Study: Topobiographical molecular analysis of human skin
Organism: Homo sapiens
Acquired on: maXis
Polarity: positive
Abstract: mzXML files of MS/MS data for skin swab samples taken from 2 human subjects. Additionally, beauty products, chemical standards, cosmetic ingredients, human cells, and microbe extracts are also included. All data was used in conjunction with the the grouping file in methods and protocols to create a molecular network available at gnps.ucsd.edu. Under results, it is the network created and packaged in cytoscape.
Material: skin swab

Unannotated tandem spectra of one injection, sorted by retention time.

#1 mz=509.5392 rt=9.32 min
(95.085, 548) (99.039, 431) (113.073, 451) (133.088, 509) (135.117, 431) (193.121, 451) (197.058, 431) (213.157, 451) (256.261, 999) (257.259, 626) (268.303, 431) (284.296, 451) (309.161, 509) (311.146, 587) (337.106, 705) (386.370, 451) (401.029, 490) (417.242, 470)

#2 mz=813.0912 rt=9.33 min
(115.111, 64) (117.096, 92) (173.155, 92) (231.192, 67) (251.126, 48) (283.261, 132) (284.267, 91) (337.104, 52) (365.134, 135) (366.140, 52) (499.338, 83) (500.348, 88) (801.612, 64) (809.617, 507) (810.118, 999) (810.615, 501) (811.121, 196) (813.097, 370)

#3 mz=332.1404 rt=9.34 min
(105.034, 256) (106.033, 39) (107.967, 36) (109.075, 36) (121.061, 39) (133.097, 34) (149.059, 999) (150.061, 119) (151.066, 48) (209.115, 38) (267.155, 70) (296.239, 38) (316.121, 33)

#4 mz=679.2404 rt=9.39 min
(337.104, 479) (338.108, 108) (365.136, 999) (366.138, 256) (367.140, 42)

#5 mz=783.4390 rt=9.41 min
(132.983, 92) (142.120, 92) (187.907, 92) (209.110, 104) (241.204, 104) (255.233, 104) (269.258, 96) (295.234, 100) (337.104, 999) (338.106, 304) (344.250, 100) (365.143, 242) (371.238, 104) (445.300, 96) (465.672, 96) (781.563, 111) (781.649, 238) (781.698, 108)

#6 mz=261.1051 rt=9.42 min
(107.968, 42) (123.084, 81) (135.079, 49) (140.079, 47) (159.114, 52) (176.057, 49) (191.148, 47) (197.139, 57) (207.132, 108) (209.156, 42) (217.213, 49) (218.193, 52) (225.148, 49) (227.165, 71) (228.172, 54) (259.093, 116) (261.109, 999)

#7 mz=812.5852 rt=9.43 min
(115.112, 119) (117.091, 123) (173.153, 204) (231.195, 69) (233.171, 65) (283.262, 264) (284.265, 95) (289.235, 80) (365.134, 132) (369.253, 51) (371.240, 81) (801.598, 52) (808.686, 84) (809.613, 795) (810.117, 895) (810.546, 73) (810.619, 605) (812.593, 999)

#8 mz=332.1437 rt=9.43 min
(105.032, 223) (106.034, 62) (123.082, 33) (149.059, 999) (150.062, 119) (151.066, 30) (200.864, 30) (205.192, 36) (240.266, 31) (267.155, 30) (295.198, 30)

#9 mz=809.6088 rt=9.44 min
(115.112, 85) (117.091, 115) (173.151, 118) (231.194, 101) (233.174, 57) (283.261, 244) (284.266, 79) (297.277, 44) (327.299, 39) (365.134, 61) (371.236, 59) (801.102, 49) (801.589, 55) (806.669, 48) (807.577, 48) (807.686, 57) (807.737, 62) (809.615, 999)

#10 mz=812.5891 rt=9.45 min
(115.111, 155) (117.089, 82) (173.153, 193) (175.133, 62) (231.195, 81) (233.173, 69) (283.262, 135) (284.267, 131) (356.779, 43) (365.133, 75) (373.209, 46) (801.613, 59) (808.688, 87) (809.448, 44) (809.615, 964) (810.117, 999) (810.619, 737) (812.594, 798)

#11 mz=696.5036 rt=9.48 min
(117.090, 100) (173.154, 158) (175.132, 78) (231.194, 95) (272.202, 65) (281.244, 74) (330.253, 89) (365.130, 72) (381.112, 141) (679.441, 78) (685.513, 117) (686.012, 130) (693.535, 795) (693.864, 67) (694.033, 999) (694.534, 542) (694.650, 80) (696.511, 616)

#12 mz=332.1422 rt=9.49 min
(93.068, 45) (105.032, 362) (106.034, 33) (149.059, 999) (150.063, 182) (150.970, 32) (162.047, 32) (209.121, 33) (212.171, 35) (247.879, 37) (265.137, 35) (266.041, 38) (285.142, 37) (290.146, 42) (295.176, 33) (315.125, 37)
